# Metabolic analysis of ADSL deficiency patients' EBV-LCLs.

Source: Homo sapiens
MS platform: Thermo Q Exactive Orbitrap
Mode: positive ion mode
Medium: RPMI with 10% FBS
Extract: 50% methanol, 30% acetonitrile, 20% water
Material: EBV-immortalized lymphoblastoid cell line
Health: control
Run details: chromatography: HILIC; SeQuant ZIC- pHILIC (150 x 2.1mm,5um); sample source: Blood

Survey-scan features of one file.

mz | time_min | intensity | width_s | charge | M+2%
134.081 | 11.36 | 1.5e5 | 8 | - | -
106.050 | 11.36 | 1.2e5 | 26 | - | -
300.202 | 11.38 | 2.7e5 | 395 | - | -
559.158 | 11.38 | 2.1e5 | 15 | - | -
225.135 | 11.38 | 2.0e5 | 141 | - | -
272.150 | 11.38 | 1.4e5 | 26 | - | -
350.326 | 11.38 | 1.3e5 | 59 | - | -
333.169 | 11.38 | 1.2e5 | 21 | - | -
235.076 | 11.38 | 1.1e5 | 13 | - | -
159.076 | 11.38 | 1.1e5 | 13 | - | -
76.039 | 11.38 | 8.7e4 | 10 | - | -
157.170 | 11.40 | 8.3e5 | 50 | 1 | -
213.113 | 11.40 | 3.2e5 | 110 | - | -
334.002 | 11.40 | 1.8e5 | 9 | - | -
205.082 | 11.40 | 1.5e5 | 15 | - | -
139.050 | 11.40 | 1.5e5 | 15 | - | -
182.081 | 11.40 | 1.2e5 | 8 | - | -
869.609 | 11.40 | 1.0e5 | 14 | - | -
218.062 | 11.40 | 9.8e4 | 6 | - | -
268.893 | 11.40 | 9.8e4 | 14 | - | -
274.910 | 11.40 | 8.9e4 | 14 | - | -
251.175 | 11.40 | 8.7e4 | 11 | - | -
88.076 | 11.42 | 8.9e5 | 15 | - | -
212.106 | 11.42 | 3.1e5 | 16 | - | -
127.087 | 11.42 | 2.0e5 | 71 | - | -
173.021 | 11.42 | 1.6e5 | 9 | - | -
152.071 | 11.42 | 1.3e5 | 21 | - | -
208.108 | 11.42 | 1.3e5 | 73 | - | -
380.337 | 11.42 | 1.3e5 | 15 | - | -
354.285 | 11.42 | 1.1e5 | 30 | - | -
290.161 | 11.42 | 9.9e4 | 13 | - | -
182.118 | 11.42 | 8.8e4 | 10 | - | -
156.077 | 11.45 | 7.7e5 | 33 | - | -
234.918 | 11.45 | 2.0e5 | 19 | - | -
138.066 | 11.45 | 1.7e5 | 94 | - | -
102.055 | 11.45 | 1.6e5 | 66 | - | -
426.047 | 11.45 | 1.1e5 | 10 | - | -
186.124 | 11.45 | 1.1e5 | 11 | - | -
180.102 | 11.45 | 1.0e5 | 9 | - | -
164.930 | 11.45 | 9.6e4 | 14 | - | -
232.041 | 11.45 | 8.7e4 | 19 | - | -
90.091 | 11.47 | 7.4e5 | 29 | - | -
74.096 | 11.47 | 6.3e5 | 9 | - | -
383.217 | 11.47 | 1.6e5 | 54 | - | -
271.166 | 11.47 | 1.1e5 | 57 | - | -
130.123 | 11.47 | 1.1e5 | 62 | - | -
206.102 | 11.47 | 9.9e4 | 14 | - | -
129.066 | 11.49 | 3.0e5 | 50 | - | -
438.379 | 11.49 | 1.9e5 | 120 | - | -
212.127 | 11.49 | 1.7e5 | 49 | - | -
332.562 | 11.49 | 1.5e5 | 10 | - | -
255.064 | 11.49 | 1.4e5 | 9 | - | -
184.980 | 11.49 | 1.4e5 | 8 | - | -
131.082 | 11.49 | 1.2e5 | 58 | - | -
224.972 | 11.49 | 9.7e4 | 6 | - | -
283.175 | 11.49 | 9.6e4 | 13 | - | -
352.055 | 11.49 | 8.9e4 | 15 | - | -
188.128 | 11.51 | 8.9e5 | 18 | 1 | -
378.071 | 11.51 | 1.8e5 | 10 | - | -
212.109 | 11.51 | 1.4e5 | 28 | - | -
144.928 | 11.51 | 1.4e5 | 15 | - | -
126.074 | 11.51 | 1.3e5 | 59 | - | -
215.125 | 11.51 | 1.3e5 | 21 | - | -
237.076 | 11.51 | 1.1e5 | 19 | - | -
205.109 | 11.51 | 1.0e5 | 59 | - | -
141.114 | 11.53 | 6.6e5 | 370 | - | -
112.051 | 11.53 | 4.2e5 | 13 | - | -
168.946 | 11.53 | 2.5e5 | 16 | - | -
112.087 | 11.53 | 2.5e5 | 44 | - | -
111.067 | 11.53 | 2.0e5 | 45 | - | -
369.007 | 11.53 | 1.7e5 | 9 | - | -
342.070 | 11.53 | 1.3e5 | 8 | - | -
161.092 | 11.53 | 1.1e5 | 39 | - | -
214.107 | 11.53 | 8.7e4 | 18 | - | -
126.091 | 11.53 | 8.6e4 | 23 | - | -
325.043 | 11.55 | 1.0e6 | 10 | 1 | -
245.061 | 11.55 | 1.7e5 | 10 | - | -
146.092 | 11.55 | 1.6e5 | 43 | - | -
309.138 | 11.55 | 1.6e5 | 19 | - | -
347.025 | 11.55 | 1.6e5 | 11 | - | -
157.029 | 11.55 | 1.1e5 | 16 | - | -
275.258 | 11.55 | 8.6e4 | 13 | - | -
405.199 | 11.57 | 2.9e5 | 43 | 1 | -
241.031 | 11.57 | 2.3e5 | 14 | - | -
249.134 | 11.57 | 1.8e5 | 170 | - | -
202.922 | 11.57 | 1.4e5 | 18 | - | -
191.066 | 11.57 | 1.3e5 | 14 | - | -
248.170 | 11.57 | 1.3e5 | 52 | - | -
560.079 | 11.59 | 3.2e5 | 11 | - | -
109.076 | 11.59 | 1.1e5 | 52 | - | -
275.104 | 11.61 | 8.4e5 | 40 | - | -
431.073 | 11.61 | 4.7e5 | 10 | - | -
105.042 | 11.61 | 3.1e5 | 42 | - | -
145.097 | 11.61 | 2.3e5 | 57 | - | -
130.159 | 11.61 | 1.7e5 | 79 | - | -
136.097 | 11.61 | 1.3e5 | 15 | - | -
162.984 | 11.61 | 1.2e5 | 33 | - | -
172.110 | 11.61 | 8.5e4 | 16 | - | -
193.095 | 11.63 | 7.2e5 | 18 | - | -
244.079 | 11.63 | 5.9e5 | 15 | - | -
157.097 | 11.63 | 2.8e5 | 50 | - | -
262.103 | 11.63 | 2.3e5 | 13 | - | -
169.058 | 11.63 | 2.2e5 | 13 | - | -
425.044 | 11.63 | 2.1e5 | 14 | - | -
293.084 | 11.63 | 1.9e5 | 6 | - | -
140.068 | 11.63 | 1.5e5 | 11 | - | -
258.110 | 11.63 | 1.3e5 | 29 | - | -
205.118 | 11.63 | 1.1e5 | 66 | - | -
496.421 | 11.63 | 1.0e5 | 91 | - | -
190.993 | 11.63 | 9.0e4 | 6 | - | -
203.053 | 11.65 | 7.3e5 | 14 | - | -
184.097 | 11.65 | 2.4e5 | 14 | - | -
284.053 | 11.65 | 1.7e5 | 11 | - | -
188.176 | 11.65 | 1.1e5 | 11 | - | -
104.074 | 11.65 | 9.2e4 | 19 | - | -
250.093 | 11.68 | 2.3e5 | 11 | - | -
302.064 | 11.68 | 2.1e5 | 13 | - | -
212.065 | 11.68 | 2.0e5 | 8 | - | -
212.124 | 11.68 | 1.7e5 | 9 | - | -
301.071 | 11.68 | 1.0e5 | 9 | - | -
235.154 | 11.68 | 8.5e4 | 20 | - | -
129.102 | 11.70 | 7.5e5 | 199 | - | -
261.121 | 11.70 | 5.6e5 | 24 | 1 | -
405.009 | 11.70 | 4.9e5 | 11 | - | -
168.066 | 11.70 | 3.7e5 | 11 | - | -
194.118 | 11.70 | 3.1e5 | 365 | - | -
313.176 | 11.70 | 1.9e5 | 68 | - | -
169.097 | 11.70 | 1.0e5 | 58 | - | -
520.333 | 11.70 | 1.0e5 | 16 | - | -
132.077 | 11.72 | 8.7e5 | 13 | - | -
652.053 | 11.72 | 5.7e5 | 13 | 1 | -
144.066 | 11.72 | 4.3e5 | 13 | - | -
161.129 | 11.72 | 3.4e5 | 15 | - | -
234.025 | 11.72 | 3.0e5 | 9 | - | -
96.044 | 11.72 | 1.4e5 | 14 | - | -
426.991 | 11.72 | 1.2e5 | 8 | - | -
208.128 | 11.72 | 9.5e4 | 62 | - | -
126.055 | 11.74 | 3.4e5 | 121 | - | -
298.097 | 11.74 | 2.7e5 | 18 | - | -
114.066 | 11.74 | 2.4e5 | 27 | - | -
142.123 | 11.74 | 1.3e5 | 29 | - | -
236.149 | 11.74 | 1.3e5 | 57 | - | -
237.170 | 11.74 | 1.2e5 | 27 | - | -
237.996 | 11.74 | 1.2e5 | 6 | - | -
158.096 | 11.74 | 1.1e5 | 53 | - | -
610.183 | 11.74 | 9.8e4 | 67 | - | -
173.081 | 11.74 | 9.3e4 | 21 | - | -
674.035 | 11.76 | 2.4e5 | 15 | - | -
94.065 | 11.76 | 1.6e5 | 372 | - | -
185.092 | 11.76 | 1.4e5 | 68 | - | -
216.014 | 11.76 | 1.2e5 | 8 | - | -
147.113 | 11.76 | 1.2e5 | 14 | - | -
232.118 | 11.76 | 1.1e5 | 26 | - | -
191.128 | 11.76 | 9.2e4 | 117 | - | -
98.060 | 11.76 | 9.0e4 | 45 | - | -
306.181 | 11.76 | 8.8e4 | 32 | - | -
183.110 | 11.78 | 4.3e5 | 9 | - | -
191.111 | 11.78 | 2.4e5 | 62 | - | -
212.063 | 11.78 | 1.7e5 | 20 | - | -
147.984 | 11.78 | 1.5e5 | 89 | - | -
335.158 | 11.78 | 1.1e5 | 20 | - | -
209.069 | 11.78 | 1.1e5 | 24 | - | -
162.149 | 11.78 | 1.0e5 | 11 | - | -
123.092 | 11.78 | 8.9e4 | 44 | - | -
182.118 | 11.78 | 8.8e4 | 28 | - | -
207.159 | 11.80 | 1.7e5 | 399 | - | -
103.087 | 11.80 | 1.3e5 | 27 | - | -
170.129 | 11.80 | 1.3e5 | 62 | - | -
324.059 | 11.82 | 5.4e5 | 9 | - | -
615.155 | 11.82 | 3.6e5 | 9 | - | -
274.092 | 11.82 | 2.6e5 | 10 | - | -
234.918 | 11.82 | 2.6e5 | 10 | - | -
226.068 | 11.82 | 1.5e5 | 18 | - | -
139.050 | 11.82 | 1.3e5 | 21 | - | -
274.910 | 11.82 | 1.1e5 | 9 | - | -
228.269 | 11.82 | 9.2e4 | 37 | - | -
158.118 | 11.82 | 9.1e4 | 44 | - | -
269.111 | 11.82 | 8.9e4 | 22 | - | -
122.081 | 11.84 | 6.4e5 | 45 | - | -
292.103 | 11.84 | 1.9e5 | 10 | - | -
106.086 | 11.84 | 1.7e5 | 54 | - | -
111.055 | 11.84 | 1.6e5 | 408 | - | -
137.984 | 11.84 | 1.6e5 | 20 | - | -
228.084 | 11.84 | 1.1e5 | 24 | - | -
112.076 | 11.84 | 9.4e4 | 39 | - | -
72.081 | 11.84 | 8.8e4 | 40 | - | -
168.946 | 11.87 | 3.0e5 | 11 | - | -
235.913 | 11.87 | 2.1e5 | 108 | - | -
202.922 | 11.87 | 1.9e5 | 11 | - | -
235.093 | 11.87 | 1.6e5 | 17 | - | -
203.956 | 11.87 | 1.1e5 | 11 | - | -
174.087 | 11.87 | 1.0e5 | 29 | - | -
371.036 | 11.89 | 3.1e5 | 9 | - | -
393.018 | 11.89 | 1.2e5 | 8 | - | -
137.046 | 11.91 | 7.6e5 | 10 | - | -
445.165 | 11.91 | 7.0e5 | 14 | 1 | -
146.165 | 11.91 | 4.5e5 | 44 | - | -
207.972 | 11.91 | 3.8e5 | 8 | - | -
127.050 | 11.91 | 2.2e5 | 394 | - | -
247.965 | 11.91 | 1.7e5 | 6 | - | -
